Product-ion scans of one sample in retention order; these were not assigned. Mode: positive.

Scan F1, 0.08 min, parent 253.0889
59.0611, 1.000
90.9160, 0.016
108.9268, 0.252
116.9681, 0.391
126.9373, 0.041
132.9627, 0.079
150.9555, 0.019
168.9838, 0.167
193.0027, 0.042
195.0359, 0.445

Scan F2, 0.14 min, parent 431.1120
89.0599, 0.052
90.9774, 0.087
116.9681, 1.000
131.9117, 0.049
134.9790, 0.066
152.9888, 0.071
195.0360, 0.819
237.0830, 0.452
355.7980, 0.066

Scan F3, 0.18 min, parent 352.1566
109.0451, 0.112
123.0241, 0.161
138.0712, 0.124
150.0709, 0.144
179.0975, 0.115
191.0979, 0.129
212.0872, 0.127
281.1331, 0.187
324.1506, 1.000
352.1548, 0.142

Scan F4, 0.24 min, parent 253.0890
59.0612, 1.000
108.9268, 0.317
116.9681, 0.511
126.9371, 0.019
132.9631, 0.084
150.9559, 0.017
152.9897, 0.018
168.9841, 0.151
195.0360, 0.396
211.0311, 0.022

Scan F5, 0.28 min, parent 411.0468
59.0611, 0.155
73.0343, 0.032
92.0225, 0.148
98.9544, 0.028
191.9265, 0.029
217.0179, 1.000

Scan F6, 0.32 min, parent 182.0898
98.9757, 1.000
98.9847, 0.442
105.0338, 0.111
116.9861, 0.511
123.0917, 0.156
134.9960, 0.124
140.0685, 0.090
140.9910, 0.106
142.1224, 0.071
182.0901, 0.519

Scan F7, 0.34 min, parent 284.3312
57.0707, 0.060
81.0848, 0.051
89.0603, 0.058
116.9682, 0.526
124.0247, 0.061
150.9556, 0.063
193.0024, 0.064
284.3311, 1.000

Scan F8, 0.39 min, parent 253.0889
59.0612, 1.000
98.9848, 0.019
108.9267, 0.297
116.9681, 0.521
126.9371, 0.026
132.9627, 0.082
150.9559, 0.024
168.9838, 0.203
193.0038, 0.015
195.0360, 0.402

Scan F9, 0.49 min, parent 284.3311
57.0705, 0.068
80.9482, 0.046
116.9683, 0.366
150.9550, 0.048
193.0023, 0.173
213.2151, 0.045
267.0254, 0.047
273.1738, 0.043
284.3308, 1.000

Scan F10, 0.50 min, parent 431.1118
57.0478, 0.048
89.0602, 0.047
90.9770, 0.061
92.0205, 0.076
107.9637, 0.057
116.9681, 1.000
132.8293, 0.058
195.0362, 0.819
237.0829, 0.582
285.2511, 0.067

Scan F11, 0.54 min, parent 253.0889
59.0612, 1.000
108.9267, 0.223
116.9681, 0.418
126.9370, 0.045
132.9627, 0.102
150.9556, 0.017
150.9734, 0.017
168.9839, 0.201
195.0360, 0.428
211.0311, 0.016

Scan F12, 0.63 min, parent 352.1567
109.0450, 0.131
123.0244, 0.127
138.0711, 0.119
162.0713, 0.113
179.0974, 0.101
191.0975, 0.104
212.0866, 0.100
281.1325, 0.204
324.1502, 1.000
352.1563, 0.147

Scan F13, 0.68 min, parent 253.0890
59.0612, 1.000
92.0203, 0.026
108.9268, 0.251
116.9682, 0.358
126.9370, 0.021
132.9628, 0.066
150.9562, 0.036
168.9836, 0.175
193.0026, 0.023
195.0360, 0.397

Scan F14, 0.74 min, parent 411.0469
59.0611, 0.181
92.0201, 0.158
92.0254, 0.035
217.0178, 1.000
281.1983, 0.034

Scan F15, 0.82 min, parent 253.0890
59.0612, 1.000
92.0236, 0.024
108.9270, 0.282
116.9682, 0.478
126.9372, 0.049
132.9629, 0.094
168.9838, 0.179
193.0030, 0.023
195.0361, 0.432
211.0306, 0.025

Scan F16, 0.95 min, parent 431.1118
116.9679, 1.000
138.1026, 0.076
175.8031, 0.072
195.0354, 0.760
199.8400, 0.073
237.0827, 0.727
357.6538, 0.075

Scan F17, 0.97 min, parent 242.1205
67.0593, 0.018
98.9757, 0.131
106.0653, 0.305
116.9862, 0.054
125.0159, 0.022
134.9972, 0.025
158.0123, 0.038
214.0889, 0.029
242.1202, 1.000

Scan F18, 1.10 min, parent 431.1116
52.0171, 0.038
85.0652, 0.048
90.9772, 0.043
92.0207, 0.077
100.0103, 0.043
116.9681, 1.000
195.0360, 0.794
237.0824, 0.598

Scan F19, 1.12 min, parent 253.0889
59.0612, 1.000
108.9270, 0.281
116.9681, 0.490
126.9372, 0.025
132.9630, 0.099
150.9553, 0.017
168.9839, 0.178
193.0024, 0.021
195.0360, 0.429
211.0323, 0.017

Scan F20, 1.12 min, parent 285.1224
57.0706, 0.191
116.9680, 1.000
150.9557, 0.309
184.9915, 0.161
193.0030, 0.236
265.8020, 0.173

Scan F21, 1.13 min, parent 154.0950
92.0209, 0.032
98.0967, 0.027
109.0760, 0.038
111.0918, 0.104
112.0949, 0.034
116.9679, 0.042
124.0994, 0.101
126.1021, 0.036
137.1070, 0.032
154.0961, 1.000

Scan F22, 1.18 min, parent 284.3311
57.0707, 0.079
66.0924, 0.049
80.9483, 0.106
89.0602, 0.080
116.9680, 0.250
150.9556, 0.054
193.0019, 0.074
194.1516, 0.061
195.1590, 0.056
284.3310, 1.000

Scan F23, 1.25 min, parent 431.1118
90.9770, 0.075
92.0223, 0.133
116.9680, 1.000
134.9779, 0.042
158.9640, 0.045
195.0360, 0.831
237.0826, 0.831
237.1048, 0.055
371.3666, 0.045
381.0300, 0.040

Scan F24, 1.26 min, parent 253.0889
59.0612, 1.000
108.9269, 0.415
116.9682, 0.540
126.9368, 0.060
132.9629, 0.112
150.9558, 0.036
168.9842, 0.188
193.0029, 0.055
195.0360, 0.437
211.0319, 0.028

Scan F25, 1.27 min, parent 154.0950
69.9459, 0.024
89.9217, 0.025
92.9321, 0.036
98.9847, 0.030
101.1215, 0.030
111.0918, 0.159
112.0949, 0.048
116.9679, 0.052
124.0994, 0.030
154.0962, 1.000

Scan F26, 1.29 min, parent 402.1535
70.0532, 0.133
83.0609, 0.077
173.0209, 0.132
216.0631, 0.117
229.0946, 0.122
241.0944, 0.171
267.0733, 0.059
374.1472, 1.000
375.1506, 0.114
402.1531, 0.121

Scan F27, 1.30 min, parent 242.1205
50.9207, 0.021
98.9757, 0.246
106.0654, 0.385
116.9862, 0.122
158.8023, 0.029
172.9802, 0.026
196.0783, 0.030
242.1202, 1.000

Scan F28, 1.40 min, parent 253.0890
59.0612, 1.000
92.0201, 0.052
98.9846, 0.030
108.9268, 0.441
116.9682, 0.588
126.9373, 0.092
132.9635, 0.168
168.9836, 0.372
193.0028, 0.032
195.0364, 0.512

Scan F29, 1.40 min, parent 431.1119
59.0464, 0.021
90.9771, 0.042
116.9682, 1.000
134.9781, 0.036
139.9912, 0.034
152.9893, 0.042
195.0359, 0.754
224.8492, 0.024
237.0824, 0.634
339.2475, 0.030

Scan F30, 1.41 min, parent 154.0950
70.0659, 0.039
73.0764, 0.038
96.0812, 0.037
98.0969, 0.070
98.9844, 0.050
111.0916, 0.055
116.9680, 0.077
124.0999, 0.057
137.1074, 0.036
154.0963, 1.000

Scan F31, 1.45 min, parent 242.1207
98.9759, 0.374
106.0654, 0.376
116.9861, 0.192
138.1554, 0.032
140.0020, 0.045
158.0122, 0.056
208.8614, 0.039
214.0886, 0.045
242.1201, 1.000

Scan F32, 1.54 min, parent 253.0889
59.0612, 1.000
92.0213, 0.095
98.9848, 0.028
104.1074, 0.045
108.9269, 0.323
116.9682, 0.598
132.9630, 0.118
150.9560, 0.029
168.9836, 0.184
195.0361, 0.437

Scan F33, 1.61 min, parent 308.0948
58.0660, 0.015
114.0664, 0.182
116.9682, 0.717
117.9714, 0.010
134.9788, 0.023
152.9890, 0.018
195.0360, 1.000
196.0395, 0.025

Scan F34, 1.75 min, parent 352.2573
58.0659, 0.095
120.0808, 0.062
249.1933, 0.905
250.1976, 0.058
268.9951, 0.057
281.1321, 0.052
311.0421, 0.086
324.1503, 0.255
334.2129, 0.097
352.2569, 1.000

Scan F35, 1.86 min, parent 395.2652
57.0695, 0.050
57.0725, 0.024
234.1230, 0.043
235.1079, 0.031
275.1750, 0.030
318.1808, 0.506
319.1846, 0.039
350.2069, 1.000
351.2100, 0.073
395.2661, 0.121

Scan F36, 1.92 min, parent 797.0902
59.0499, 0.071
87.0448, 0.028
89.0603, 0.101
133.0859, 0.039
295.9489, 0.063
296.9553, 0.043
409.1619, 0.101
410.1656, 0.112
430.0089, 1.000
431.0109, 0.065

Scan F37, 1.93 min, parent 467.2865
57.0707, 0.436
89.0603, 0.106
182.0810, 0.241
282.1444, 1.000
283.1477, 0.065
366.2018, 0.784
367.2052, 0.070
374.2438, 0.134
450.2593, 0.804
451.2619, 0.066

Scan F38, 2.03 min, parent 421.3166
57.0706, 0.033
209.1282, 0.040
218.1280, 0.012
275.1746, 0.020
292.2015, 0.043
293.1848, 0.048
302.1857, 0.096
376.2588, 1.000
377.2619, 0.125
421.3165, 0.168

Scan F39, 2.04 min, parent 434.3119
59.0611, 1.000
60.0645, 0.012
60.0816, 0.026
105.0701, 0.014
119.0855, 0.042
120.0890, 0.021
135.0804, 0.016
302.1850, 0.012
376.2590, 0.153
434.3121, 0.119

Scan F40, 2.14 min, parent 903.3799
89.0602, 0.052
219.0391, 0.021
283.0101, 0.074
437.1933, 0.128
438.1964, 0.050
457.1499, 0.031
487.1618, 0.251
488.1653, 0.238
489.1770, 1.000
490.1810, 0.075

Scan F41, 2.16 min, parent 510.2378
83.0480, 0.120
89.0583, 0.130
117.0080, 0.156
175.0153, 0.233
331.1300, 0.496
377.0907, 0.151
387.1927, 0.215
433.1533, 0.396
465.1798, 1.000
510.2385, 0.265

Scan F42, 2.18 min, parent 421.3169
57.0706, 0.038
92.0191, 0.018
209.1285, 0.039
275.1727, 0.018
292.2010, 0.039
293.1844, 0.039
302.1855, 0.104
376.2590, 1.000
377.2623, 0.133
421.3170, 0.189

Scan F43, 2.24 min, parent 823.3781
59.0499, 0.079
73.0291, 0.020
87.0444, 0.026
89.0602, 0.124
103.0757, 0.025
133.0861, 0.040
303.1184, 0.027
409.1747, 0.123
437.1930, 1.000
438.1964, 0.096

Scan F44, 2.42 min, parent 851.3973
59.0499, 0.057
73.0291, 0.016
87.0445, 0.026
89.0602, 0.128
103.0757, 0.025
133.0859, 0.041
147.1014, 0.018
303.1194, 0.040
437.1930, 1.000
438.1964, 0.114

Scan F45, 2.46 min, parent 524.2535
83.0497, 0.099
117.0101, 0.079
165.0309, 0.097
175.0151, 0.149
331.1301, 0.339
377.0902, 0.098
387.1926, 0.126
395.1015, 0.219
433.1532, 0.130
451.1640, 1.000

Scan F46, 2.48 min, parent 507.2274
59.0499, 0.182
83.0498, 0.225
165.0313, 0.221
175.0157, 0.289
331.1297, 0.457
387.1932, 0.162
395.1024, 0.191
433.1528, 0.149
451.1641, 1.000
461.2198, 0.167

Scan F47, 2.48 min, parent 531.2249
59.0499, 0.102
205.0230, 0.043
268.9940, 0.064
293.1266, 0.060
410.1791, 0.043
411.1899, 0.375
474.1493, 0.108
475.1616, 1.000
476.1663, 0.086
531.2258, 0.086

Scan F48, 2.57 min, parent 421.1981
57.0707, 0.026
85.0292, 0.044
140.0258, 0.065
175.0161, 0.027
293.0361, 0.031
302.1882, 0.032
349.0963, 0.097
376.2586, 0.383
405.1593, 0.064
421.1998, 1.000

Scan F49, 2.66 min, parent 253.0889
57.0707, 0.032
59.0612, 1.000
95.0858, 0.033
108.9267, 0.298
116.9681, 0.468
126.9370, 0.032
132.9628, 0.079
168.9840, 0.203
195.0358, 0.443
235.1326, 0.052

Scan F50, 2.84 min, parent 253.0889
59.0612, 1.000
69.0706, 0.044
81.0705, 0.047
108.9268, 0.259
109.1014, 0.050
116.9681, 0.469
126.9375, 0.054
132.9630, 0.059
168.9840, 0.187
195.0361, 0.416

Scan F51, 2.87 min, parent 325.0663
154.0229, 0.339
157.0226, 0.331
184.0522, 0.123
185.0174, 0.300
186.0491, 0.905
187.0526, 0.151
212.0470, 0.131
214.0438, 1.000
215.0473, 0.211
325.0660, 0.238

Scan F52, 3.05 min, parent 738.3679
59.0499, 0.022
60.0816, 0.028
86.0969, 0.147
89.0602, 0.027
104.1073, 0.032
124.9998, 0.075
184.0731, 1.000
185.0765, 0.020
544.3394, 0.224
545.3423, 0.029

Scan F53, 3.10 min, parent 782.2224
293.0727, 0.103
303.0807, 0.075
304.0880, 0.110
318.0681, 0.076
320.0832, 0.073
333.0914, 0.076
334.0992, 0.310
366.0713, 1.000
367.0739, 0.077
782.2224, 0.649

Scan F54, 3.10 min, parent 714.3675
59.0499, 0.017
60.0815, 0.025
86.0969, 0.130
89.0601, 0.023
104.1073, 0.017
124.9998, 0.067
184.0731, 1.000
185.0768, 0.019
520.3395, 0.217
521.3436, 0.027

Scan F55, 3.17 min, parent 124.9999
70.0657, 0.022
79.0548, 0.014
83.0609, 0.020
84.0814, 0.078
84.9603, 0.167
92.0185, 0.020
92.0237, 0.049
98.9846, 0.761
108.0812, 0.020
124.9999, 1.000

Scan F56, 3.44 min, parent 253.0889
59.0611, 1.000
92.0227, 0.036
95.0859, 0.062
108.9268, 0.391
116.9681, 0.490
126.9369, 0.032
132.9626, 0.111
168.9838, 0.219
193.0028, 0.032
195.0358, 0.446

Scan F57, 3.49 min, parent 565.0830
89.0602, 0.148
116.9681, 0.600
118.9837, 0.037
133.0858, 0.059
195.0359, 1.000
268.9492, 0.045
310.9954, 0.054
329.0062, 0.071
371.0539, 0.636
547.3309, 0.042

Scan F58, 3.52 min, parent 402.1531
70.0533, 0.205
83.0609, 0.127
92.0223, 0.054
173.0208, 0.109
188.0679, 0.052
212.0676, 0.045
241.0948, 0.168
374.1469, 1.000
375.1496, 0.108
402.1500, 0.222

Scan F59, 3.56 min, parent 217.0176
86.0968, 0.073
89.9628, 0.029
116.9687, 0.035
121.0840, 0.035
128.1063, 0.033
130.0325, 0.068
134.9788, 0.036
170.1174, 0.045
211.2334, 0.034
217.0177, 1.000

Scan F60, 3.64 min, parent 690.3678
60.0815, 0.027
86.0969, 0.125
104.1073, 0.019
124.9998, 0.062
184.0730, 1.000
185.0765, 0.020
478.3284, 0.013
496.3392, 0.242
497.3424, 0.026

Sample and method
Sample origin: Homo sapiens
Mass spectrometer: Q-Exactive MS
Study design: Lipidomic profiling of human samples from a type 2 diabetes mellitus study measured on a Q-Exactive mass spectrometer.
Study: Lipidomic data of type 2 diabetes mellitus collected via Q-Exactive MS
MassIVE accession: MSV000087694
